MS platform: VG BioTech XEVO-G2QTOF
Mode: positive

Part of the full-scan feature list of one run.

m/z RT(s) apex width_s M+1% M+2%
130.964 4 2.6e2 1 - -
186.958 4 4.5e2 1 - -
159.972 5 3.3e2 2 - -
158.001 7 2.7e2 1 - -
159.969 8 4.9e2 2 - -
130.966 8 4.1e2 3 - -
135.945 8 2.8e2 4 - -
113.964 8 3.0e2 1 - -
143.956 9 3.0e2 1 - -
182.985 10 2.8e2 1 - -
143.959 11 3.5e2 1 - -
158.004 11 3.6e2 1 - -
159.972 11 3.0e2 1 - -
182.986 12 2.9e2 1 - -
159.968 15 4.8e2 1 - -
135.944 15 2.9e2 1 - -
128.954 16 2.8e2 1 - -
159.971 16 4.0e2 1 - -
135.945 16 2.7e2 1 - -
128.950 17 3.2e2 1 - -
113.964 18 3.4e2 1 - -
158.006 18 2.9e2 1 - -
186.955 19 4.7e2 2 - -
113.963 20 3.1e2 2 - -
143.959 21 3.1e2 1 - -
182.985 21 2.9e2 2 - -
186.957 21 5.8e2 3 - -
159.967 21 4.0e2 2 - -
143.962 21 3.2e2 1 - -
145.931 23 3.3e2 1 - -
130.967 23 3.9e2 2 - -
143.960 23 3.2e2 1 - -
135.945 25 2.9e2 3 - -
158.003 26 3.4e2 1 - -
186.956 26 6.1e2 4 - -
158.001 27 2.7e2 1 - -
130.966 27 4.2e2 3 - -
159.971 29 3.6e2 1 - -
113.963 29 2.9e2 1 - -
128.950 29 3.1e2 1 - -
113.965 31 2.7e2 1 - -
186.954 32 3.2e2 1 - -
128.955 32 2.9e2 1 - -
128.951 33 2.9e2 2 - -
159.969 34 4.5e2 3 - -
130.966 35 4.3e2 3 - -
113.964 35 2.8e2 2 - -
158.004 35 3.3e2 2 - -
159.969 35 3.8e2 3 - -
186.956 36 5.8e2 6 - -
113.963 37 2.9e2 3 - -
135.946 37 3.3e2 0 - -
128.949 38 2.8e2 1 - -
158.004 38 3.0e2 1 - -
159.967 38 3.6e2 3 - -
182.986 39 2.7e2 3 - -
143.960 40 3.5e2 1 - -
159.970 40 3.8e2 1 - -
186.956 41 4.6e2 1 - -
129.138 42 5.0e2 1 - -
187.056 42 3.8e2 1 - -
146.028 42 6.0e2 1 - -
239.964 43 4.1e2 1 - -
214.919 43 5.1e2 1 - -
442.880 43 3.5e2 2 - -
153.037 43 3.2e2 1 - -
149.952 43 6.1e2 1 - -
263.935 43 4.2e2 2 - -
105.003 43 4.1e2 2 - -
147.171 43 2.8e2 1 - -
383.925 43 2.9e2 2 - -
427.907 43 2.7e2 2 - -
169.047 43 2.8e2 1 - -
265.932 43 3.1e2 1 - -
199.942 44 6.2e2 1 - -
151.950 44 4.6e2 2 - -
398.904 44 3.1e2 1 - -
129.141 44 2.7e2 1 - -
382.931 44 5.5e2 2 - -
296.944 44 3.4e2 1 - -
426.900 44 4.6e2 2 - -
411.926 44 2.9e2 2 - -
218.949 44 2.9e2 1 - -
328.899 44 2.8e2 2 - -
410.925 44 3.6e2 2 - -
102.034 44 3.4e2 3 - -
115.105 44 3.4e2 1 - -
540.880 44 3.2e2 1 - -
149.953 44 6.4e2 2 - -
265.931 44 3.4e2 2 - -
199.944 45 3.6e2 2 - -
270.945 45 2.9e2 2 - -
184.963 45 5.9e2 1 - -
268.950 45 5.9e2 2 - -
640.884 45 2.9e2 1 - -
382.927 45 2.8e2 1 - -
151.952 45 3.0e2 1 - -
115.108 45 3.0e2 1 - -
269.048 46 3.4e2 1 - -
217.053 46 2.7e2 1 - -
147.114 46 6.3e2 2 - -
239.970 46 3.2e2 1 - -
115.105 46 2.8e2 1 - -
132.136 46 3.8e2 1 - -
201.069 46 6.3e2 1 - -
350.885 46 2.8e2 1 - -
322.990 47 3.6e2 1 - -
239.025 47 2.8e2 1 - -
238.902 47 3.5e2 2 - -
338.842 47 3.6e2 1 - -
422.930 47 3.6e2 0 - -
420.965 47 4.5e2 1 - -
574.873 47 4.3e2 1 - -
324.863 47 2.8e2 1 - -
504.767 47 2.8e2 1 - -
404.828 47 5.2e2 1 22 -
408.950 47 4.5e2 1 - -
656.710 47 4.3e2 2 - -
236.906 47 6.2e2 1 17 -
132.130 47 4.1e2 1 - -
490.910 47 3.1e2 2 - -
656.723 47 3.0e2 2 - -
102.056 48 3.1e2 2 - -
448.972 48 3.1e2 2 - -
490.789 48 4.4e2 2 - -
658.708 48 2.8e2 1 - -
291.854 48 5.2e2 1 - -
572.749 48 4.1e2 2 29 59
132.134 48 3.9e2 1 - -
294.848 48 4.6e2 1 - -
211.009 48 4.3e2 2 - -
1048.513 48 2.8e2 1 - -
672.842 48 2.6e2 1 - -
630.811 48 5.5e2 1 - -
378.929 48 4.3e2 1 - -
670.829 48 3.6e2 1 - -
315.947 48 3.2e2 1 - -
963.542 48 5.0e2 1 - -
642.833 48 3.2e2 2 - -
1046.502 48 5.3e2 2 74 -
1130.460 48 4.0e2 1 - -
545.740 48 3.7e2 1 - -
176.125 48 3.1e2 1 - -
882.585 48 2.9e2 1 - -
966.528 49 4.4e2 1 - -
672.848 49 4.3e2 0 - -
1048.540 49 3.3e2 1 - -
462.766 49 6.2e2 3 - -
1215.433 49 4.1e2 1 - -
210.881 49 3.5e2 2 - -
1005.530 49 5.8e2 1 - -
376.808 49 5.0e2 2 - -
1300.386 49 3.8e2 1 - -
1218.432 49 3.2e2 1 - -
921.555 49 2.7e2 1 90 -
1006.520 49 4.3e2 1 - -
231.987 49 4.3e2 1 - -
378.930 49 3.6e2 1 - -
965.531 49 3.2e2 1 - -
1090.484 49 3.2e2 1 92 -
1130.449 49 3.9e2 1 88 -
1173.436 49 3.0e2 1 - -
630.683 49 3.1e2 1 - -
968.506 49 3.1e2 1 - -
210.884 49 4.9e2 1 - -
964.522 49 4.2e2 1 - -
315.952 49 3.8e2 1 - -
382.772 49 3.6e2 1 - -
922.725 49 3.4e2 1 - -
882.567 49 3.0e2 1 - -
924.729 49 2.7e2 1 - -
464.732 50 5.6e2 2 - -
634.645 50 4.7e2 1 - -
756.793 50 3.6e2 1 - -
718.619 50 3.1e2 2 - -
550.690 50 3.0e2 2 - -
517.805 50 6.4e2 1 - -
504.910 50 4.8e2 1 - -
321.872 50 4.5e2 1 - -
164.072 50 3.5e2 1 - -
433.844 50 2.9e2 2 - -
418.734 50 4.3e2 1 - -
716.612 50 3.9e2 1 - -
487.793 50 3.5e2 1 - -
254.029 50 2.9e2 1 - -
296.806 50 5.1e2 1 - -
716.620 50 4.0e2 1 - -
477.991 50 5.8e2 1 - -
214.856 50 5.7e2 1 - -
571.762 50 4.0e2 0 - -
267.926 50 3.1e2 1 - -
487.802 50 2.8e2 2 - -
603.767 50 6.3e2 1 - -
210.974 50 5.6e2 1 - -
547.060 50 5.4e2 1 - -
672.827 50 4.5e2 0 - -
396.026 50 3.4e2 1 - -
267.920 50 3.1e2 1 - -
164.076 50 3.0e2 2 - -
382.766 50 3.0e2 1 - -
